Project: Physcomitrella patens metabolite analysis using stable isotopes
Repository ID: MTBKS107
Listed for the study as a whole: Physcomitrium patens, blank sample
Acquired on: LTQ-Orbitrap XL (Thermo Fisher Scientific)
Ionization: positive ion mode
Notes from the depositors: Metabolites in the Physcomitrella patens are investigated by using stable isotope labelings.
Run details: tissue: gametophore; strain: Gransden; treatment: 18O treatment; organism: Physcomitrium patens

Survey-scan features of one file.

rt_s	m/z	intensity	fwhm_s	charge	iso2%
327	538.041	2.8e4	7	-	-
327	241.031	2.8e4	7	-	-
327	123.078	2.7e4	14	-	-
327	336.949	2.6e4	8	-	-
327	273.086	2.4e4	7	-	-
327	349.073	1.9e4	7	-	-
329	214.086	1.5e5	8	2	-
329	499.002	1.5e5	7	1	-
329	401.035	1.1e5	7	-	-
329	265.100	1.0e5	14	1	-
329	122.070	6.6e4	10	-	-
329	434.916	5.2e4	8	-	-
329	575.222	4.2e4	7	1	-
329	265.158	4.1e4	10	-	-
329	138.581	3.7e4	10	-	-
329	265.063	3.6e4	5	-	-
329	265.076	2.6e4	10	-	-
329	133.076	2.5e4	12	-	-
329	265.175	2.4e4	10	-	-
329	265.164	2.4e4	12	-	-
329	265.059	2.1e4	12	-	-
329	265.079	2.0e4	10	-	-
329	265.147	1.9e4	8	-	-
329	133.071	1.8e4	7	-	-
331	623.109	1.5e5	7	-	-
331	133.558	1.4e5	7	-	-
331	299.117	1.2e5	10	1	-
331	160.576	9.7e4	8	-	-
331	155.570	6.5e4	7	-	-
331	461.047	4.9e4	7	-	-
331	373.029	4.7e4	8	-	-
331	363.079	3.9e4	12	-	-
331	435.149	3.9e4	10	-	-
331	222.091	3.0e4	5	-	-
331	283.122	2.5e4	10	-	-
331	265.614	1.8e4	8	-	-
331	112.021	1.7e4	7	-	-
331	139.098	1.6e4	7	-	-
331	209.965	1.6e4	7	-	-
332	265.104	1.4e5	12	-	-
332	265.122	1.3e5	12	1	-
332	320.145	1.3e5	10	1	-
332	335.074	1.2e5	10	-	-
332	225.016	9.6e4	8	-	-
332	232.980	9.4e4	12	-	-
332	265.132	8.5e4	7	-	-
332	186.956	7.8e4	18	-	-
332	179.982	7.8e4	7	-	-
332	265.090	7.6e4	5	-	-
332	265.128	7.2e4	12	-	-
332	182.985	7.1e4	18	-	-
332	521.067	5.7e4	8	-	-
332	566.090	5.1e4	7	-	-
332	158.961	4.1e4	14	-	-
332	504.099	3.8e4	7	-	-
332	133.052	3.6e4	10	-	-
332	200.076	3.6e4	8	-	-
332	133.053	3.2e4	14	-	-
332	559.023	3.2e4	8	-	-
332	265.081	2.7e4	8	-	-
332	476.093	2.5e4	9	-	-
332	298.097	2.4e4	7	-	-
332	463.132	2.4e4	7	-	-
332	137.573	2.1e4	7	-	-
332	201.993	2.1e4	17	-	-
332	471.993	2.0e4	8	-	-
332	355.983	1.7e4	8	-	-
332	227.983	1.6e4	10	-	-
334	569.090	1.5e5	7	-	-
334	440.116	1.2e5	9	-	-
334	144.006	8.2e4	7	-	-
334	399.145	7.9e4	9	-	-
334	133.056	7.8e4	16	-	-
334	283.045	7.8e4	7	-	-
334	106.047	7.2e4	9	-	-
334	502.003	6.4e4	7	-	-
334	275.053	2.2e4	7	-	-
334	106.055	2.1e4	7	-	-
334	163.071	2.1e4	8	-	-
334	106.044	2.0e4	7	-	-
336	596.100	1.0e5	7	-	-
336	171.017	1.0e5	7	-	-
336	626.109	9.5e4	7	-	-
336	309.060	8.8e4	7	-	-
336	260.053	6.3e4	9	-	-
336	467.127	6.0e4	7	-	-
336	653.120	5.7e4	7	-	-
336	268.103	5.5e4	9	-	-
336	213.097	4.4e4	7	-	-
336	624.198	2.9e4	7	-	-
336	332.145	2.9e4	7	-	-
336	145.119	2.8e4	8	-	-
336	240.108	2.5e4	9	-	-
338	286.113	1.4e5	7	-	-
338	423.101	1.3e5	7	-	-
338	285.119	1.2e5	9	-	-
338	382.074	8.9e4	7	-	-
338	143.063	7.3e4	7	-	-
338	409.085	6.6e4	7	-	-
338	448.166	6.6e4	7	-	-
